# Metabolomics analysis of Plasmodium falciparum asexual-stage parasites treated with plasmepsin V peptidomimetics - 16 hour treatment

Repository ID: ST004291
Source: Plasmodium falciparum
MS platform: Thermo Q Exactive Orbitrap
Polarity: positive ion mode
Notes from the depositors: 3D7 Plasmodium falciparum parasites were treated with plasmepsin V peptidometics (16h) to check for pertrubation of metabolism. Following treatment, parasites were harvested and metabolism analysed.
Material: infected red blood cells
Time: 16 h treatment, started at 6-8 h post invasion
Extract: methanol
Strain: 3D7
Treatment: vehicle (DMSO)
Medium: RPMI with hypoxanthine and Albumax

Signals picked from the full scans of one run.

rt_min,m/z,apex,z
9.71,121.084,5.6e4,-
9.71,1074.737,5.5e4,-
9.74,250.042,1.0e5,-
9.74,210.050,6.7e4,-
9.76,999.775,1.1e5,-
9.76,185.042,8.1e4,-
9.76,316.014,6.6e4,-
9.76,227.214,3.9e4,-
9.77,188.068,1.8e5,1
9.77,592.830,5.9e4,-
9.77,682.517,4.2e4,-
9.79,885.292,4.0e4,-
9.80,162.022,1.2e5,-
9.80,195.122,1.0e5,-
9.80,696.820,7.4e4,-
9.80,506.873,7.3e4,-
9.80,452.359,7.2e4,-
9.80,128.943,5.1e4,-
9.84,769.809,9.1e4,-
9.84,1178.729,8.1e4,-
9.84,137.064,6.4e4,-
9.84,1041.763,6.1e4,-
9.84,864.782,6.0e4,-
9.84,200.121,5.7e4,-
9.84,128.936,4.9e4,-
9.84,128.970,4.6e4,-
9.84,453.449,4.0e4,-
9.85,295.065,2.0e5,-
9.85,181.010,1.1e5,-
9.85,239.065,8.5e4,-
9.85,137.027,8.2e4,-
9.85,340.191,6.0e4,-
9.87,100.112,1.3e5,-
9.87,160.025,5.6e4,-
9.90,119.035,6.7e4,-
9.91,182.104,2.1e5,-
9.91,618.181,1.9e5,-
9.91,138.043,1.6e5,-
9.91,245.186,8.8e4,-
9.91,137.035,8.5e4,-
9.91,360.255,7.0e4,-
9.93,676.207,2.2e5,-
9.93,130.966,8.0e4,-
9.93,177.091,6.1e4,-
9.95,100.112,1.0e5,-
9.95,173.080,6.7e4,-
9.95,99.091,6.5e4,-
9.95,200.128,6.3e4,-
9.95,397.126,5.6e4,-
9.95,148.039,5.4e4,-
9.96,383.138,2.0e5,-
9.96,590.854,8.7e4,-
9.96,615.181,7.6e4,-
9.96,300.203,7.0e4,-
9.96,212.067,4.3e4,-
9.96,787.667,4.0e4,-
9.98,392.287,6.3e4,-
9.99,239.058,2.0e5,-
9.99,239.146,1.6e5,-
9.99,677.210,9.7e4,-
9.99,413.790,7.8e4,-
9.99,393.864,7.5e4,-
10.01,192.138,1.4e5,-
10.01,462.850,6.9e4,-
10.02,215.094,6.2e4,-
10.02,835.876,5.6e4,-
10.04,873.800,9.5e4,-
10.04,340.203,4.4e4,-
10.04,470.922,3.7e4,-
10.04,679.570,3.4e4,-
10.06,411.015,1.6e5,-
10.06,614.180,1.4e5,-
10.06,239.205,8.2e4,-
10.06,235.689,6.5e4,-
10.06,199.217,6.5e4,-
10.06,625.921,3.7e4,-
10.06,130.055,3.7e4,-
10.06,326.279,3.6e4,-
10.07,100.112,1.1e5,-
10.07,656.167,9.8e4,-
10.07,679.449,3.4e4,-
10.09,161.096,1.2e5,-
10.09,194.084,1.2e5,-
10.09,212.116,7.2e4,-
10.09,619.184,7.2e4,-
10.10,762.882,8.3e4,-
10.10,473.016,8.2e4,-
10.10,618.997,5.8e4,-
10.10,720.895,5.7e4,-
10.12,405.198,5.8e4,-
10.13,1094.743,9.3e4,-
10.15,236.073,1.2e5,-
10.15,190.082,7.3e4,-
10.15,340.315,4.8e4,-
10.17,152.032,2.6e5,-
10.17,85.028,8.1e4,-
10.17,751.894,6.9e4,-
10.18,745.218,1.2e5,-
10.18,212.060,1.1e5,-
10.18,381.122,9.6e4,-
10.18,261.041,7.2e4,-
10.18,350.267,3.5e4,-
10.20,212.074,1.1e5,-
10.20,667.912,8.6e4,-
10.20,218.110,7.0e4,-
10.20,453.377,4.3e4,-
10.21,440.250,1.9e5,-
10.21,413.790,8.4e4,-
10.23,247.092,1.4e5,-
10.23,221.092,1.1e5,-
10.23,195.996,8.7e4,-
10.26,206.128,3.0e5,-
10.26,216.058,1.8e5,-
10.26,104.070,1.3e5,-
10.26,204.097,1.0e5,-
10.26,162.076,4.0e4,-
10.28,100.112,1.1e5,-
10.28,146.980,1.0e5,-
10.28,88.076,9.5e4,-
10.29,85.028,2.0e5,-
10.29,273.109,8.7e4,-
10.31,292.096,1.5e5,-
10.34,204.090,2.1e5,-
10.34,282.030,5.9e4,-
10.37,100.112,1.2e5,-
10.38,494.998,1.7e5,-
10.38,261.125,8.6e4,-
10.40,277.230,1.7e5,-
10.40,227.677,1.5e5,-
10.40,236.073,1.4e5,-
10.42,285.166,1.4e5,-
10.42,452.190,7.2e4,-
10.43,186.112,2.2e5,-
10.43,88.076,1.9e5,-
10.45,261.143,2.5e5,-
10.45,684.580,2.1e5,-
10.45,261.041,1.6e5,-
10.45,649.114,1.6e5,-
10.45,305.052,1.6e5,-
10.45,556.999,1.5e5,-
10.46,522.170,2.2e5,-
10.48,411.016,2.3e5,-
10.48,473.016,2.2e5,-
10.48,221.095,8.8e4,-
10.48,710.273,8.7e4,-
10.49,737.784,2.5e5,-
10.49,152.037,2.2e5,-
10.49,702.979,2.1e5,-
10.49,128.949,9.9e4,-
10.51,975.381,3.0e5,-
10.51,279.098,2.2e5,-
10.51,629.225,2.2e5,-
10.51,510.177,2.1e5,-
10.51,214.100,1.8e5,-
10.51,618.996,1.8e5,-
10.51,535.017,1.7e5,-
10.51,627.131,1.1e5,-
10.51,342.169,9.1e4,-
10.52,88.076,2.2e5,-
10.52,724.962,9.7e4,-
10.54,760.644,2.4e5,-
10.54,451.007,2.4e5,-
10.54,299.137,8.0e4,-
10.55,235.080,2.3e5,-
10.55,234.133,2.3e5,-
10.55,684.478,1.3e5,-
10.55,667.912,6.8e4,-
10.55,755.961,5.8e4,-
10.57,556.997,1.3e5,-
10.59,131.118,1.2e5,-
10.59,129.957,5.4e4,-
10.60,331.755,1.3e5,-
10.62,88.076,1.2e5,-
10.62,622.438,1.2e5,-
10.63,684.579,1.2e5,-
10.63,104.070,1.2e5,-
10.63,373.233,1.1e5,-
10.63,349.766,1.0e5,-
10.63,846.865,9.6e4,-
10.63,417.939,8.3e4,-
10.65,212.116,9.7e4,-
10.65,462.347,7.9e4,-
10.65,709.902,7.6e4,-
10.65,464.333,7.4e4,-
10.65,257.099,3.9e4,-
10.68,895.782,6.9e4,-
10.68,128.070,6.4e4,-
10.70,392.287,6.6e4,-
10.73,614.180,1.4e5,-
10.73,100.112,1.0e5,-
10.73,118.098,8.6e4,-
10.73,300.204,7.4e4,-
10.73,148.060,6.0e4,-
10.73,684.882,5.8e4,-
10.73,703.496,5.4e4,-
10.73,177.091,5.0e4,-
10.73,155.087,3.6e4,-
10.74,118.071,1.8e5,-
10.74,118.093,1.5e5,-
10.74,118.103,1.4e5,-
